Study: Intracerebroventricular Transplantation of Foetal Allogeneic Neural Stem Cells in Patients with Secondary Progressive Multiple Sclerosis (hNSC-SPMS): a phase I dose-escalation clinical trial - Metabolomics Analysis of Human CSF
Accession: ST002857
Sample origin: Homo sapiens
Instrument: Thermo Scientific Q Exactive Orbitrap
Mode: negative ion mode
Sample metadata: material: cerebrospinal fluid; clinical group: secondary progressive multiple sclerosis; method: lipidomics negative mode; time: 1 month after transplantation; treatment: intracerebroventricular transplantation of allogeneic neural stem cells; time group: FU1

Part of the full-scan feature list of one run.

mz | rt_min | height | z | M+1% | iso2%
309.175 | 1.98 | 3.2e4 | - | - | -
179.019 | 1.98 | 3.1e4 | - | - | -
504.036 | 1.98 | 2.9e4 | - | - | -
281.980 | 1.98 | 2.9e4 | - | - | -
151.987 | 1.98 | 2.6e4 | - | - | -
219.007 | 1.98 | 2.2e4 | - | - | -
288.182 | 1.98 | 2.0e4 | - | - | -
248.031 | 1.98 | 1.6e4 | - | - | -
387.098 | 1.99 | 7.9e4 | - | - | -
168.019 | 1.99 | 2.6e4 | - | - | -
187.087 | 1.99 | 1.9e4 | - | - | -
245.151 | 1.99 | 1.6e4 | - | - | -
298.247 | 1.99 | 1.3e4 | - | - | -
226.987 | 2.00 | 1.1e5 | - | - | -
304.965 | 2.00 | 1.0e5 | - | - | -
509.010 | 2.00 | 9.0e4 | - | - | -
471.066 | 2.00 | 8.9e4 | - | - | -
419.050 | 2.00 | 7.7e4 | - | - | -
244.997 | 2.00 | 7.4e4 | - | - | -
744.141 | 2.00 | 6.3e4 | - | - | -
208.975 | 2.00 | 6.0e4 | - | - | -
479.108 | 2.00 | 5.7e4 | - | - | -
473.109 | 2.00 | 5.3e4 | - | - | -
507.139 | 2.00 | 5.2e4 | - | - | -
232.924 | 2.00 | 5.1e4 | - | - | -
457.064 | 2.00 | 5.0e4 | - | - | -
154.946 | 2.00 | 5.0e4 | - | - | -
581.049 | 2.00 | 4.9e4 | - | - | -
579.070 | 2.00 | 4.7e4 | - | - | -
377.040 | 2.00 | 3.7e4 | - | - | -
506.016 | 2.00 | 3.4e4 | - | - | -
437.025 | 2.00 | 3.4e4 | - | - | -
531.046 | 2.00 | 3.4e4 | - | - | -
228.966 | 2.00 | 3.0e4 | - | - | -
581.104 | 2.00 | 2.6e4 | - | - | -
244.155 | 2.00 | 2.4e4 | - | - | -
473.063 | 2.00 | 2.4e4 | - | - | -
431.088 | 2.00 | 2.3e4 | - | - | -
453.091 | 2.00 | 2.3e4 | - | - | -
302.023 | 2.00 | 2.2e4 | - | - | -
503.069 | 2.00 | 2.1e4 | - | - | -
343.052 | 2.00 | 1.7e4 | - | - | -
226.108 | 2.00 | 1.5e4 | - | - | -
218.129 | 2.00 | 1.4e4 | - | - | -
250.145 | 2.00 | 1.4e4 | - | - | -
219.125 | 2.00 | 1.4e4 | - | - | -
595.102 | 2.01 | 7.2e4 | 1 | 45 | 37
296.511 | 2.01 | 5.2e4 | - | - | -
287.045 | 2.01 | 4.3e4 | - | - | -
430.017 | 2.01 | 4.3e4 | - | - | -
390.881 | 2.01 | 3.3e4 | - | - | -
527.021 | 2.01 | 2.5e4 | - | - | -
329.073 | 2.01 | 2.3e4 | - | - | -
213.124 | 2.01 | 2.1e4 | - | - | -
156.102 | 2.01 | 2.1e4 | - | - | -
229.109 | 2.01 | 2.0e4 | - | - | -
341.208 | 2.01 | 2.0e4 | - | - | -
301.032 | 2.01 | 1.9e4 | - | - | -
278.151 | 2.01 | 1.5e4 | - | - | -
1007.675 | 2.01 | 1.5e4 | - | - | -
389.879 | 2.02 | 7.2e4 | - | - | -
284.268 | 2.02 | 4.3e4 | - | - | -
388.284 | 2.02 | 3.8e4 | - | - | -
388.271 | 2.02 | 3.7e4 | - | - | -
137.026 | 2.02 | 3.6e4 | - | - | -
703.162 | 2.02 | 3.3e4 | - | - | -
434.012 | 2.02 | 3.1e4 | - | - | -
434.320 | 2.02 | 2.8e4 | - | - | -
376.024 | 2.02 | 2.7e4 | - | - | -
252.161 | 2.02 | 2.2e4 | - | - | -
158.858 | 2.02 | 2.1e4 | - | - | -
507.014 | 2.02 | 1.9e4 | - | - | -
178.502 | 2.02 | 1.5e4 | - | - | -
159.945 | 2.03 | 9.9e4 | - | - | -
173.024 | 2.03 | 7.1e4 | - | - | -
179.904 | 2.03 | 6.8e4 | - | - | -
163.087 | 2.03 | 6.0e4 | - | - | -
165.066 | 2.03 | 3.9e4 | - | - | -
296.518 | 2.03 | 3.0e4 | - | - | -
219.113 | 2.03 | 2.9e4 | - | - | -
126.904 | 2.03 | 2.1e4 | - | - | -
264.983 | 2.03 | 2.0e4 | - | - | -
132.044 | 2.03 | 1.9e4 | - | - | -
281.187 | 2.03 | 1.8e4 | - | - | -
189.103 | 2.03 | 1.8e4 | - | - | -
282.183 | 2.03 | 1.3e4 | - | - | -
367.213 | 2.04 | 3.5e4 | - | - | -
219.007 | 2.04 | 1.6e4 | - | - | -
267.135 | 2.04 | 1.6e4 | - | - | -
313.657 | 2.04 | 7.0e4 | - | - | -
317.054 | 2.04 | 5.0e4 | - | - | -
286.166 | 2.04 | 4.4e4 | - | - | -
312.506 | 2.04 | 3.3e4 | - | - | -
312.497 | 2.04 | 3.2e4 | - | - | -
353.201 | 2.04 | 3.0e4 | - | - | -
214.144 | 2.04 | 2.9e4 | - | - | -
595.122 | 2.04 | 2.1e4 | - | - | -
200.129 | 2.04 | 1.8e4 | - | - | -
154.086 | 2.05 | 7.9e4 | - | - | -
297.582 | 2.05 | 5.4e4 | - | - | -
186.113 | 2.05 | 3.0e4 | - | - | -
279.172 | 2.05 | 2.7e4 | - | - | -
196.109 | 2.05 | 2.1e4 | - | - | -
251.140 | 2.05 | 2.0e4 | - | - | -
253.075 | 2.05 | 1.4e4 | - | - | -
162.066 | 2.06 | 2.1e4 | - | - | -
191.093 | 2.06 | 1.5e4 | - | - | -
223.120 | 2.06 | 1.5e4 | - | - | -
144.102 | 2.06 | 1.5e4 | - | - | -
263.140 | 2.06 | 1.4e4 | - | - | -
214.189 | 2.06 | 1.4e4 | - | - | -
263.152 | 2.06 | 1.3e4 | - | - | -
291.200 | 2.07 | 6.3e4 | - | - | -
425.070 | 2.07 | 4.1e4 | - | - | -
235.145 | 2.07 | 1.9e4 | - | - | -
310.178 | 2.07 | 1.4e4 | - | - | -
283.228 | 2.07 | 1.1e4 | - | - | -
166.993 | 2.07 | 1.7e4 | - | - | -
261.145 | 2.08 | 1.6e4 | - | - | -
133.040 | 2.08 | 1.4e4 | - | - | -
180.077 | 2.08 | 1.3e4 | - | - | -
142.086 | 2.08 | 1.2e4 | - | - | -
251.151 | 2.08 | 1.0e4 | - | - | -
233.154 | 2.09 | 7.8e4 | 1 | 22 | -
329.073 | 2.09 | 2.7e4 | - | - | -
478.253 | 2.09 | 1.8e4 | - | - | -
271.941 | 2.09 | 1.4e4 | - | - | -
199.108 | 2.09 | 1.4e4 | - | - | -
182.118 | 2.09 | 1.1e4 | - | - | -
156.066 | 2.09 | 9.7e3 | - | - | -
228.205 | 2.09 | 6.3e4 | - | - | -
247.170 | 2.09 | 2.1e4 | - | - | -
210.113 | 2.09 | 1.9e4 | - | - | -
603.057 | 2.09 | 1.6e4 | - | - | -
267.135 | 2.09 | 1.5e4 | - | - | -
701.333 | 2.09 | 1.3e4 | - | - | -
287.152 | 2.09 | 1.0e4 | - | - | -
315.022 | 2.10 | 2.4e4 | - | - | -
519.296 | 2.10 | 1.4e4 | - | - | -
252.135 | 2.10 | 1.4e4 | - | - | -
554.346 | 2.11 | 2.9e4 | - | - | -
377.039 | 2.11 | 1.5e4 | - | - | -
581.049 | 2.11 | 1.2e4 | - | - | -
198.077 | 2.11 | 1.0e4 | - | - | -
259.119 | 2.11 | 4.9e4 | - | - | -
200.173 | 2.11 | 2.0e4 | - | - | -
189.103 | 2.11 | 1.8e4 | - | - | -
216.114 | 2.11 | 1.3e4 | - | - | -
226.119 | 2.11 | 1.1e4 | - | - | -
271.167 | 2.11 | 1.1e4 | - | - | -
225.160 | 2.12 | 2.1e4 | - | - | -
281.249 | 2.12 | 1.7e4 | - | - | -
238.990 | 2.12 | 1.5e4 | - | - | -
257.240 | 2.12 | 1.3e4 | - | - | -
177.077 | 2.12 | 1.3e4 | - | - | -
174.954 | 2.12 | 1.2e4 | - | - | -
360.017 | 2.12 | 1.1e4 | - | - | -
284.170 | 2.13 | 2.1e4 | - | - | -
466.111 | 2.13 | 1.6e4 | - | - | -
257.151 | 2.13 | 1.6e4 | - | - | -
327.180 | 2.13 | 1.5e4 | - | - | -
148.051 | 2.13 | 1.4e4 | - | - | -
215.093 | 2.13 | 1.2e4 | - | - | -
365.164 | 2.13 | 1.1e4 | - | - | -
297.182 | 2.13 | 1.1e4 | - | - | -
333.138 | 2.14 | 4.0e4 | - | - | -
327.094 | 2.14 | 3.2e4 | - | - | -
312.503 | 2.14 | 1.2e4 | - | - | -
322.178 | 2.14 | 1.2e4 | - | - | -
573.090 | 2.14 | 2.3e4 | - | - | -
194.093 | 2.14 | 2.2e4 | - | - | -
260.141 | 2.14 | 1.9e4 | - | - | -
393.105 | 2.14 | 1.5e4 | - | - | -
508.121 | 2.14 | 1.4e4 | - | - | -
183.077 | 2.14 | 1.4e4 | - | - | -
485.020 | 2.14 | 1.2e4 | - | - | -
192.077 | 2.14 | 1.2e4 | - | - | -
600.110 | 2.15 | 3.4e4 | - | - | -
375.096 | 2.15 | 1.4e4 | - | - | -
140.071 | 2.16 | 1.1e5 | - | - | -
293.180 | 2.16 | 4.8e4 | - | - | -
216.124 | 2.16 | 2.1e4 | - | - | -
301.167 | 2.16 | 1.8e4 | - | - | -
244.155 | 2.16 | 1.8e4 | - | - | -
526.091 | 2.16 | 1.7e4 | - | - | -
272.151 | 2.16 | 1.5e4 | - | - | -
190.985 | 2.16 | 1.4e4 | - | - | -
217.075 | 2.16 | 1.3e4 | - | - | -
252.161 | 2.16 | 1.0e4 | - | - | -
503.031 | 2.17 | 2.2e4 | - | - | -
165.102 | 2.17 | 2.1e4 | - | - | -
580.362 | 2.17 | 2.1e4 | - | - | -
250.145 | 2.17 | 1.5e4 | - | - | -
525.041 | 2.17 | 3.2e4 | - | - | -
530.049 | 2.17 | 2.8e4 | - | - | -
228.124 | 2.17 | 2.4e4 | - | - | -
294.183 | 2.17 | 2.1e4 | - | - | -
365.032 | 2.17 | 1.9e4 | - | - | -
156.980 | 2.17 | 1.9e4 | - | - | -
174.113 | 2.17 | 1.7e4 | - | - | -
378.984 | 2.17 | 1.4e4 | - | - | -
289.167 | 2.17 | 1.4e4 | - | - | -
133.040 | 2.17 | 1.4e4 | - | - | -
249.136 | 2.17 | 1.2e4 | - | - | -
490.999 | 2.17 | 1.2e4 | - | - | -
169.086 | 2.17 | 1.2e4 | - | - | -
331.053 | 2.18 | 8.7e4 | 1 | 26 | -
635.037 | 2.18 | 6.4e4 | 1 | 49 | 69
662.056 | 2.18 | 6.0e4 | 1 | 60 | 42
407.087 | 2.18 | 4.0e4 | - | - | -
223.108 | 2.18 | 2.2e4 | - | - | -
287.995 | 2.18 | 1.8e4 | - | - | -
225.186 | 2.18 | 1.6e4 | - | - | -
551.089 | 2.18 | 1.4e4 | - | - | -
439.069 | 2.19 | 6.2e4 | - | - | -
441.066 | 2.19 | 4.1e4 | - | - | -
299.259 | 2.19 | 5.6e4 | - | - | -
139.075 | 2.19 | 9.7e3 | - | - | -
378.004 | 2.21 | 7.3e4 | - | - | -
321.063 | 2.22 | 1.0e5 | - | - | -
217.039 | 2.22 | 9.4e4 | - | - | -
511.007 | 2.22 | 5.2e4 | - | - | -
473.109 | 2.22 | 4.9e4 | - | - | -
191.983 | 2.22 | 4.9e4 | - | - | -
356.997 | 2.22 | 4.6e4 | - | - | -
499.072 | 2.23 | 1.2e5 | - | - | -
335.569 | 2.23 | 1.2e5 | - | - | -
221.049 | 2.23 | 1.1e5 | - | - | -
355.999 | 2.23 | 9.0e4 | - | - | -
355.001 | 2.23 | 8.4e4 | - | - | -
261.042 | 2.23 | 8.0e4 | - | - | -
243.036 | 2.23 | 7.5e4 | - | - | -
501.070 | 2.23 | 7.5e4 | - | - | -
455.049 | 2.23 | 6.5e4 | - | - | -
182.082 | 2.23 | 4.6e4 | - | - | -
345.033 | 2.23 | 4.4e4 | - | - | -
235.979 | 2.23 | 4.1e4 | - | - | -
305.216 | 2.23 | 3.9e4 | - | - | -
507.048 | 2.23 | 3.7e4 | - | - | -
242.221 | 2.23 | 3.7e4 | - | - | -
222.317 | 2.23 | 3.2e4 | - | - | -
194.118 | 2.23 | 2.2e4 | - | - | -
171.019 | 2.23 | 2.1e4 | - | - | -
223.677 | 2.24 | 7.9e4 | - | - | -
303.003 | 2.24 | 5.8e4 | - | - | -
299.051 | 2.24 | 5.1e4 | - | - | -
164.980 | 2.24 | 2.4e4 | - | - | -
500.091 | 2.25 | 6.8e4 | - | - | -
224.671 | 2.25 | 4.9e4 | - | - | -
501.088 | 2.25 | 4.7e4 | - | - | -
236.977 | 2.25 | 4.5e4 | - | - | -
596.102 | 2.25 | 4.2e4 | - | - | -
166.993 | 2.25 | 2.9e4 | - | - | -
432.033 | 2.26 | 1.1e5 | - | - | -
388.271 | 2.26 | 1.0e5 | - | - | -
238.678 | 2.26 | 8.1e4 | - | - | -
202.029 | 2.26 | 7.5e4 | - | - | -
284.974 | 2.26 | 5.4e4 | - | - | -
313.657 | 2.26 | 5.4e4 | - | - | -
360.085 | 2.26 | 5.1e4 | - | - | -
317.072 | 2.26 | 4.5e4 | - | - | -
312.498 | 2.26 | 3.7e4 | - | - | -
389.269 | 2.26 | 3.4e4 | - | - | -
223.740 | 2.26 | 3.3e4 | - | - | -
224.676 | 2.26 | 3.3e4 | - | - | -
192.980 | 2.26 | 3.0e4 | - | - | -
287.994 | 2.26 | 3.0e4 | - | - | -
135.055 | 2.26 | 2.4e4 | - | - | -
164.821 | 2.26 | 9.9e4 | - | - | -
148.821 | 2.26 | 7.1e4 | - | - | -
388.285 | 2.26 | 7.0e4 | - | - | -
199.133 | 2.26 | 3.7e4 | - | - | -
175.087 | 2.26 | 1.4e4 | - | - | -
376.024 | 2.27 | 4.8e4 | - | - | -
613.076 | 2.27 | 4.6e4 | - | - | -
597.100 | 2.27 | 4.4e4 | - | - | -
508.031 | 2.27 | 3.7e4 | - | - | -
203.029 | 2.27 | 3.5e4 | - | - | -
226.012 | 2.27 | 2.3e4 | - | - | -
297.244 | 2.28 | 7.3e4 | - | - | -
377.021 | 2.28 | 2.7e4 | - | - | -
188.082 | 2.29 | 3.7e4 | - | - | -
448.118 | 2.29 | 3.6e4 | - | - | -
157.086 | 2.29 | 3.4e4 | - | - | -
255.196 | 2.29 | 2.9e4 | - | - | -
220.109 | 2.29 | 2.6e4 | - | - | -
208.108 | 2.29 | 2.6e4 | - | - | -
431.087 | 2.29 | 2.2e4 | - | - | -
493.070 | 2.30 | 7.0e4 | - | - | -
433.103 | 2.30 | 4.7e4 | - | - | -
251.140 | 2.30 | 2.7e4 | - | - | -
186.113 | 2.30 | 2.6e4 | - | - | -
361.081 | 2.30 | 2.4e4 | - | - | -
239.140 | 2.30 | 2.4e4 | - | - | -
147.055 | 2.30 | 2.1e4 | - | - | -
391.020 | 2.30 | 6.5e4 | - | - | -
152.071 | 2.30 | 3.9e4 | - | - | -
255.135 | 2.30 | 3.8e4 | - | - | -
246.125 | 2.30 | 1.8e4 | - | - | -
171.019 | 2.30 | 1.6e4 | - | - | -
185.118 | 2.31 | 3.0e4 | - | - | -
126.904 | 2.31 | 1.8e4 | - | - | -
152.967 | 2.32 | 1.1e5 | - | - | -
234.125 | 2.32 | 3.4e4 | - | - | -
195.014 | 2.32 | 3.1e4 | - | - | -
245.151 | 2.32 | 2.3e4 | - | - | -
247.031 | 2.33 | 1.1e5 | - | - | -
213.185 | 2.33 | 9.1e4 | - | - | -
353.213 | 2.33 | 7.7e4 | - | - | -
169.034 | 2.33 | 6.5e4 | - | - | -
147.029 | 2.33 | 5.9e4 | - | - | -
135.047 | 2.33 | 5.4e4 | - | - | -
179.019 | 2.33 | 5.2e4 | - | - | -
180.102 | 2.33 | 5.0e4 | - | - | -
280.982 | 2.33 | 4.6e4 | - | - | -
282.979 | 2.33 | 4.0e4 | - | - | -
136.972 | 2.33 | 3.4e4 | - | - | -
369.141 | 2.33 | 3.4e4 | - | - | -
151.987 | 2.33 | 3.3e4 | - | - | -
504.036 | 2.33 | 3.2e4 | - | - | -
284.162 | 2.33 | 2.8e4 | - | - | -
214.144 | 2.33 | 2.7e4 | - | - | -
164.071 | 2.33 | 2.2e4 | - | - | -
156.980 | 2.33 | 2.1e4 | - | - | -
223.108 | 2.33 | 1.9e4 | - | - | -
154.050 | 2.33 | 1.9e4 | - | - | -
168.066 | 2.33 | 1.7e4 | - | - | -
225.061 | 2.33 | 1.0e5 | - | - | -
193.035 | 2.33 | 9.0e4 | - | - | -
207.087 | 2.33 | 8.6e4 | - | - | -
281.980 | 2.33 | 6.5e4 | - | - | -
133.985 | 2.33 | 5.9e4 | - | - | -
153.002 | 2.33 | 4.7e4 | - | - | -
523.135 | 2.33 | 4.5e4 | - | - | -
253.156 | 2.33 | 3.1e4 | - | - | -
196.994 | 2.33 | 2.2e4 | - | - | -
267.233 | 2.33 | 2.1e4 | - | - | -
137.026 | 2.33 | 2.0e4 | - | - | -
154.097 | 2.33 | 1.9e4 | - | - | -
156.102 | 2.33 | 1.6e4 | - | - | -
211.046 | 2.34 | 4.5e4 | - | - | -
155.081 | 2.34 | 3.2e4 | - | - | -
205.097 | 2.34 | 3.1e4 | - | - | -
161.071 | 2.34 | 3.0e4 | - | - | -
174.113 | 2.34 | 2.8e4 | - | - | -
579.070 | 2.35 | 1.2e5 | 1 | 42 | 38
457.064 | 2.35 | 1.0e5 | - | - | -
274.972 | 2.35 | 9.7e4 | - | - | -
211.063 | 2.35 | 9.4e4 | - | - | -
305.964 | 2.35 | 9.0e4 | - | - | -
471.067 | 2.35 | 8.8e4 | 1 | 48 | -
731.066 | 2.35 | 7.9e4 | - | - | -
244.997 | 2.35 | 7.4e4 | - | - | -
507.139 | 2.35 | 7.2e4 | - | - | -
479.108 | 2.35 | 6.2e4 | - | - | -
507.014 | 2.35 | 5.8e4 | - | - | -
822.118 | 2.35 | 5.5e4 | - | - | -
493.124 | 2.35 | 5.4e4 | - | - | -
506.015 | 2.35 | 5.2e4 | - | - | -
565.018 | 2.35 | 5.2e4 | - | - | -
434.012 | 2.35 | 5.0e4 | - | - | -
582.050 | 2.35 | 4.9e4 | - | - | -
821.117 | 2.35 | 4.9e4 | - | - | -
154.946 | 2.35 | 4.8e4 | - | - | -
306.961 | 2.35 | 4.6e4 | - | - | -
583.047 | 2.35 | 4.2e4 | - | - | -
159.975 | 2.35 | 4.1e4 | - | - | -
302.023 | 2.35 | 4.1e4 | - | - | -
171.102 | 2.35 | 4.0e4 | - | - | -
519.103 | 2.35 | 3.8e4 | - | - | -
250.156 | 2.35 | 3.1e4 | - | - | -
152.985 | 2.35 | 2.2e4 | - | - | -
511.007 | 2.37 | 1.1e5 | - | - | -
437.025 | 2.37 | 1.0e5 | - | - | -
388.283 | 2.37 | 9.5e4 | - | - | -
359.048 | 2.37 | 8.7e4 | - | - | -
623.125 | 2.37 | 8.5e4 | - | - | -
148.820 | 2.37 | 6.8e4 | - | - | -
418.959 | 2.37 | 6.4e4 | - | - | -
287.045 | 2.37 | 5.9e4 | - | - | -
488.108 | 2.37 | 4.8e4 | - | - | -
266.962 | 2.37 | 4.3e4 | - | - | -
507.048 | 2.37 | 4.3e4 | - | - | -
288.182 | 2.37 | 3.7e4 | - | - | -
685.115 | 2.37 | 3.5e4 | - | - | -
197.093 | 2.37 | 2.9e4 | - | - | -
167.090 | 2.37 | 2.6e4 | - | - | -
157.061 | 2.37 | 2.6e4 | - | - | -
223.145 | 2.38 | 8.1e4 | - | - | -
490.998 | 2.38 | 4.9e4 | - | - | -
594.123 | 2.39 | 4.5e4 | - | - | -
203.029 | 2.39 | 4.2e4 | - | - | -
255.659 | 2.39 | 3.3e4 | - | - | -
170.081 | 2.39 | 3.3e4 | - | - | -
125.071 | 2.39 | 3.2e4 | - | - | -
191.082 | 2.39 | 3.0e4 | - | - | -
151.050 | 2.39 | 2.8e4 | - | - | -
219.113 | 2.40 | 3.8e4 | - | - | -
144.065 | 2.40 | 1.8e4 | - | - | -
473.109 | 2.41 | 5.0e4 | - | - | -
